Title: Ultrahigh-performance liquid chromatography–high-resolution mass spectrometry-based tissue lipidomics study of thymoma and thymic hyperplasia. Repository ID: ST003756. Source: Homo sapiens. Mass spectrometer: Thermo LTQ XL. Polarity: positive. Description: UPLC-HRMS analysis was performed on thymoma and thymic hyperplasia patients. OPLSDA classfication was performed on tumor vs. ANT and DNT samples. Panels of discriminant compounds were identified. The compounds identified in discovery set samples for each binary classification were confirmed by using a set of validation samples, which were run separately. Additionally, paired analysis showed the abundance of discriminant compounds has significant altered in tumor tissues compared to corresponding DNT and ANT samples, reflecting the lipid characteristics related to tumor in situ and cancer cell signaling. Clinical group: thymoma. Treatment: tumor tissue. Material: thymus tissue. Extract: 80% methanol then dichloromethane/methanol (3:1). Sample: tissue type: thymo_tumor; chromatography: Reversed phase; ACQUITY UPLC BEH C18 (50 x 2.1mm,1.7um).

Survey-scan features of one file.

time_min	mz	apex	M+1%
13.13	198.165	1.6e4	-
13.15	902.697	1.6e4	-
13.16	808.610	1.6e4	-
13.21	198.161	1.7e4	-
13.24	186.044	1.2e5	-
13.30	782.594	2.8e4	20
13.34	826.668	9.4e4	-
13.34	103.122	2.5e4	-
13.34	160.181	2.1e4	-
13.38	578.586	5.1e4	38
13.40	104.107	1.6e4	-
13.43	827.670	5.0e4	-
13.43	685.516	1.6e4	-
13.45	122.096	2.9e4	-
13.45	384.336	2.4e4	-
13.49	174.160	8.3e4	-
13.49	832.620	7.1e4	48
13.54	304.300	2.6e4	19
13.54	125.107	1.7e4	-
13.56	430.408	9.4e4	-
13.59	664.587	1.7e5	31
13.61	110.060	1.6e4	-
13.62	666.603	4.2e4	37
13.64	1026.866	2.4e4	76
13.68	630.618	2.5e4	38
13.72	813.631	4.6e4	-
13.72	813.745	3.4e4	-
13.75	813.614	3.9e4	51
13.75	813.603	2.4e4	82
13.76	813.650	9.6e4	69
13.76	813.727	8.7e4	-
13.76	384.336	2.7e4	-
13.78	813.717	1.1e5	47
13.78	426.319	2.7e4	-
13.78	813.781	2.2e4	-
13.79	851.639	4.9e4	50
13.79	813.770	3.2e4	47
13.79	816.711	2.4e4	43
13.79	813.577	2.4e4	48
13.79	813.594	2.3e4	54
13.79	813.559	2.1e4	-
13.82	203.424	2.4e4	15
13.82	812.678	1.6e4	-
13.84	897.635	1.9e4	48
13.84	883.646	1.9e4	60
13.85	813.759	4.1e4	55
13.85	817.668	2.4e4	-
13.85	813.568	2.2e4	46
13.85	814.748	1.8e4	-
13.89	972.734	9.0e4	67
13.89	814.717	6.2e4	-
13.89	814.656	5.4e4	22
13.89	200.031	1.7e4	-
13.92	756.591	8.9e4	39
13.92	813.637	3.3e4	-
13.93	594.582	1.4e5	37
13.93	974.739	1.7e4	-
13.95	892.678	1.3e5	53
13.95	788.702	1.7e4	-
13.95	790.614	1.6e4	-
13.96	809.649	3.8e4	59
13.96	198.166	2.5e4	-
13.96	200.032	1.9e4	-
13.98	817.669	2.4e4	-
13.99	787.697	3.9e4	-
13.99	384.337	2.8e4	-
13.99	628.600	2.4e4	-
13.99	787.622	2.3e4	-
14.01	668.595	1.0e5	37
14.01	732.580	3.7e4	-
14.01	688.586	2.9e4	42
14.01	787.615	2.8e4	-
14.01	1051.934	2.8e4	66
14.01	684.568	2.5e4	51
14.01	1029.951	1.7e4	75
14.02	200.030	1.7e4	-
14.04	767.686	5.6e4	-
14.04	628.604	1.8e4	58
14.04	946.716	1.8e4	-
14.05	866.662	4.5e4	41
14.07	654.567	3.1e4	36
14.07	832.619	2.8e4	-
14.07	918.693	2.4e4	72
14.07	384.363	1.9e4	-
14.08	384.356	3.7e4	-
14.08	1052.881	1.9e4	60
14.10	692.618	2.5e4	43
14.10	790.617	2.2e4	-
14.10	642.578	2.1e4	36
14.11	815.635	2.8e4	-
14.11	830.661	2.2e4	56
14.18	813.753	2.3e4	52
14.18	338.332	1.7e4	-
14.19	198.169	2.5e4	-
14.21	648.592	2.4e4	64
14.22	891.884	5.7e4	74
14.22	813.732	4.7e4	-
14.22	844.605	4.2e4	-
14.24	850.630	4.7e4	-
14.24	1016.081	2.4e4	87
14.24	813.623	2.1e4	-
14.24	819.592	2.0e4	-
14.25	845.877	2.3e4	72
14.25	816.667	2.3e4	-
14.25	508.558	1.7e4	-
14.27	832.662	9.1e4	44
14.27	782.606	5.8e4	45
14.27	856.677	2.5e4	-
14.30	384.336	3.2e4	-
14.30	744.590	1.7e4	65
14.31	824.616	1.5e5	43
14.31	706.597	6.1e4	45
14.31	815.718	2.0e4	-
14.31	788.543	1.6e4	53
14.31	813.637	1.6e4	-
14.33	675.675	2.2e4	-
14.33	806.648	2.2e4	42
14.33	593.597	2.1e4	-
14.36	200.031	1.8e4	-
14.37	816.703	1.6e5	21
14.37	872.636	5.5e4	57
14.37	695.557	5.4e4	38
14.37	826.631	5.0e4	46
14.37	711.532	2.8e4	72
14.37	858.635	2.2e4	54
14.37	778.655	2.1e4	-
14.37	928.712	1.8e4	48
14.39	894.694	5.0e4	50
14.39	338.332	1.5e4	-
14.40	800.652	6.6e4	42
14.40	818.589	4.4e4	-
14.40	752.639	2.9e4	-
14.40	754.618	2.5e4	-
14.42	758.569	3.6e4	45
14.42	767.658	2.9e4	-
14.42	784.585	2.0e4	62
14.42	734.568	1.8e4	-
14.42	200.032	1.6e4	-
14.43	789.686	3.4e4	47
14.45	666.638	3.4e4	46
14.47	827.700	1.5e5	39
14.47	850.667	4.3e4	-
14.48	648.592	2.3e4	45
14.48	822.681	1.6e4	-
14.50	792.670	4.5e4	-
14.50	598.576	2.7e4	36
14.50	674.607	1.8e4	58
14.51	608.597	1.6e4	-
14.53	803.672	7.9e4	25
14.53	833.710	3.8e4	52
14.54	900.679	2.6e4	69
14.54	845.608	2.1e4	-
14.56	776.653	4.7e4	39
14.57	634.613	8.9e4	39
14.57	619.527	8.8e4	27
14.57	766.655	5.9e4	-
14.59	384.337	2.9e4	-
14.59	200.030	1.7e4	-
14.60	614.572	1.6e5	30
14.60	635.501	3.2e4	-
14.62	661.517	1.0e5	32
14.63	784.621	8.7e4	44
14.63	1028.882	2.5e4	58
14.63	831.693	1.8e4	49
14.63	152.070	1.8e4	-
14.65	534.560	4.2e4	-
14.65	269.227	2.5e4	-
14.66	808.621	9.1e4	41
14.66	860.651	2.0e4	33
14.66	338.333	1.7e4	-
14.68	522.560	1.3e5	23
14.68	681.483	5.8e4	-
14.68	687.531	3.1e4	41
14.68	384.337	2.8e4	-
14.68	198.165	2.2e4	-
14.68	580.602	1.6e4	-
14.69	793.674	2.1e4	-
14.71	671.557	3.9e4	-
14.71	692.618	3.3e4	47
14.71	798.682	3.2e4	52
14.73	680.480	1.7e5	-
14.73	780.635	8.3e4	46
14.73	810.637	7.3e4	53
14.73	765.643	1.6e4	-
14.77	708.511	1.9e4	61
14.79	844.679	1.5e5	52
14.79	630.618	1.4e5	34
14.79	871.697	7.6e4	-
14.79	1053.950	6.4e4	82
14.79	693.686	6.3e4	46
14.79	1031.967	5.3e4	78
14.79	920.709	4.3e4	75
14.79	663.453	2.7e4	-
14.79	200.032	1.9e4	-
14.80	686.584	7.3e4	32
14.80	707.677	1.6e4	-
14.82	764.639	2.6e4	-
14.82	818.662	2.0e4	41
14.82	773.273	2.0e4	49
14.82	649.618	1.8e4	-
14.83	974.749	3.1e4	68
14.83	198.164	2.6e4	-
14.83	738.586	1.9e4	44
14.83	200.034	1.7e4	-
14.85	894.693	7.6e4	52
14.85	837.680	5.9e4	54
14.85	721.644	5.1e4	46
14.85	674.644	3.6e4	56
14.85	920.753	2.8e4	-
14.85	772.273	2.3e4	-
14.85	816.649	1.7e4	-
14.85	604.600	1.6e4	-
14.86	881.718	4.4e4	-
14.86	656.581	3.6e4	36
14.86	644.595	2.6e4	40
14.86	816.734	1.8e4	-
14.88	896.709	6.0e4	50
14.88	836.652	1.7e4	73
14.89	708.614	1.5e5	33
14.89	738.623	1.9e4	-
14.91	734.628	3.0e4	42
14.92	828.647	6.8e4	52
14.94	494.528	3.3e4	34
14.94	964.900	2.0e4	64
14.94	676.624	1.8e4	-
14.94	872.700	1.8e4	-
14.95	870.695	1.5e5	-
14.95	852.646	3.4e4	74
14.95	384.338	2.4e4	-
14.97	198.164	2.3e4	-
14.97	200.027	1.5e4	-
14.99	906.259	1.3e5	73
14.99	946.769	2.1e4	68
14.99	922.770	2.1e4	-
14.99	550.591	1.7e4	42
15.00	902.743	1.9e4	62
15.02	919.915	4.1e4	74
15.02	620.633	3.3e4	32
15.02	834.678	2.0e4	45
15.02	780.669	1.9e4	-
15.02	925.709	1.6e4	51
15.03	874.653	7.3e4	47
15.03	944.753	1.7e4	-
15.05	921.755	1.7e4	-
15.08	794.686	2.7e4	63
15.08	662.643	2.0e4	46
15.09	198.157	2.1e4	-
15.09	911.730	1.9e4	-
15.09	818.721	1.8e4	-
15.11	906.730	7.8e4	56
15.12	830.700	1.3e5	47
15.12	237.092	8.5e4	-
15.12	650.645	2.7e4	-
15.14	856.715	1.5e5	42
15.14	636.628	6.0e4	38
15.17	786.600	6.0e4	-
15.17	758.568	4.1e4	-
15.17	829.714	3.3e4	-
15.17	918.738	2.9e4	-
15.17	784.584	2.9e4	38
15.17	432.237	2.6e4	-
15.17	810.600	2.4e4	-
15.17	734.568	2.1e4	-
15.17	804.683	1.8e4	52
15.19	647.558	3.9e4	32
15.19	668.617	2.2e4	47
15.20	642.602	5.1e4	53
15.20	932.790	3.8e4	-
15.22	906.775	5.5e4	67
15.22	786.635	1.8e4	37
15.23	151.062	2.4e4	-
15.25	384.337	2.5e4	33
15.25	948.785	1.9e4	-
15.25	878.743	1.6e4	-
15.26	812.653	4.4e4	51
15.26	151.061	2.3e4	-
15.28	919.742	1.9e4	-
15.30	912.763	2.4e4	-
15.31	710.629	7.4e4	36
15.31	846.291	3.2e4	79
15.31	384.337	2.3e4	-
15.31	933.793	2.3e4	-
15.33	736.644	9.3e4	39
15.33	904.760	7.8e4	54
15.33	676.659	3.5e4	42
15.33	886.748	2.3e4	67
15.33	922.723	1.6e4	71
15.34	177.034	5.5e4	-
15.34	872.709	4.7e4	63
15.34	930.774	3.6e4	60
15.34	909.713	2.1e4	-
15.34	384.365	1.5e4	-
15.36	684.612	2.9e4	-
15.36	198.160	1.8e4	-
15.37	672.626	4.0e4	40
15.37	980.276	2.5e4	93
15.37	1055.966	1.7e4	53
15.39	843.730	2.9e4	55
15.39	632.633	2.2e4	-
15.42	888.765	9.8e4	48
15.42	762.660	5.1e4	-
15.42	788.675	4.5e4	39
15.44	915.783	2.7e4	-
15.44	893.719	2.4e4	48
15.44	205.075	2.2e4	-
15.44	898.724	2.0e4	57
15.45	830.662	4.8e4	41
15.45	895.738	2.0e4	-
15.48	814.690	4.0e4	-
15.50	522.560	8.6e4	26
15.50	763.663	2.2e4	-
15.51	862.748	3.9e4	49
15.53	533.526	5.6e4	24
15.53	934.806	2.0e4	-
15.53	965.802	1.5e4	52
15.55	578.623	4.4e4	33
15.56	914.780	4.4e4	-
15.59	882.734	9.9e4	72
15.59	116.070	6.6e4	-
15.59	144.102	1.9e4	-
15.61	384.339	2.4e4	-
15.61	790.671	2.2e4	-
15.61	198.160	1.6e4	-
15.63	123.055	7.8e4	-
15.66	892.739	7.3e4	51
15.66	920.310	3.9e4	89
15.66	866.722	2.2e4	56
15.67	189.097	2.4e4	-
15.69	840.706	2.4e4	-
15.69	104.107	2.1e4	-
15.70	430.408	1.2e5	-
15.70	738.660	7.3e4	44
15.70	712.644	4.1e4	36
15.70	384.336	2.7e4	28
15.70	1054.295	2.1e4	93
15.72	171.149	8.1e4	6
15.72	170.066	4.3e4	-
15.72	917.798	3.4e4	-
15.72	221.060	2.5e4	-
15.74	769.630	2.3e4	47
15.80	837.636	2.3e4	68
15.80	795.646	1.8e4	-
15.81	821.662	3.5e4	40
15.81	844.738	2.7e4	56
15.81	198.159	1.8e4	-
15.81	911.709	1.5e4	-
15.83	897.750	2.0e4	70
15.85	866.780	1.8e4	-
15.86	895.734	3.8e4	53
15.86	967.818	2.0e4	64
15.88	116.143	6.3e4	-
15.88	384.336	2.7e4	-
15.88	847.677	2.4e4	63
15.88	863.652	1.5e4	66
15.89	916.796	6.1e4	-
15.89	130.159	2.2e4	-
15.91	890.782	1.7e5	54
15.91	864.765	6.9e4	44
15.91	752.675	2.4e4	42
15.91	910.755	1.8e4	27
15.92	901.645	2.4e4	56
15.92	338.333	1.9e4	-
15.94	885.672	5.7e4	54
15.94	923.786	2.9e4	-
15.95	944.769	8.2e4	54
15.95	915.683	7.3e4	56
15.95	899.709	7.3e4	61
15.95	908.748	5.1e4	63
15.95	918.753	3.8e4	61
15.95	889.666	2.1e4	67
15.95	779.694	1.7e4	-
15.97	994.329	3.6e4	95
15.97	873.693	2.8e4	61
15.97	550.591	2.4e4	41
15.97	485.467	1.5e4	-
15.99	802.763	3.1e4	48
15.99	606.653	1.9e4	35
15.99	897.769	1.7e4	-
15.99	1128.314	1.6e4	112
16.03	384.364	1.7e4	-
16.08	856.738	3.1e4	54
16.08	804.707	2.0e4	-
16.08	771.645	1.6e4	43
16.09	922.777	7.8e4	-
16.09	740.676	7.6e4	43
16.09	778.691	2.9e4	-
16.09	813.637	2.0e4	74
16.11	163.227	3.0e4	-
16.11	102.310	3.0e4	-
16.11	200.030	1.7e4	-
16.11	338.329	1.6e4	-
16.13	163.004	1.3e5	-
16.13	163.115	1.2e5	-
16.13	823.678	5.9e4	52
16.13	839.652	4.0e4	52
16.14	797.662	3.0e4	53
16.14	821.730	2.2e4	-
16.16	849.694	1.0e5	52
16.16	865.668	6.6e4	54
16.16	198.157	2.7e4	-
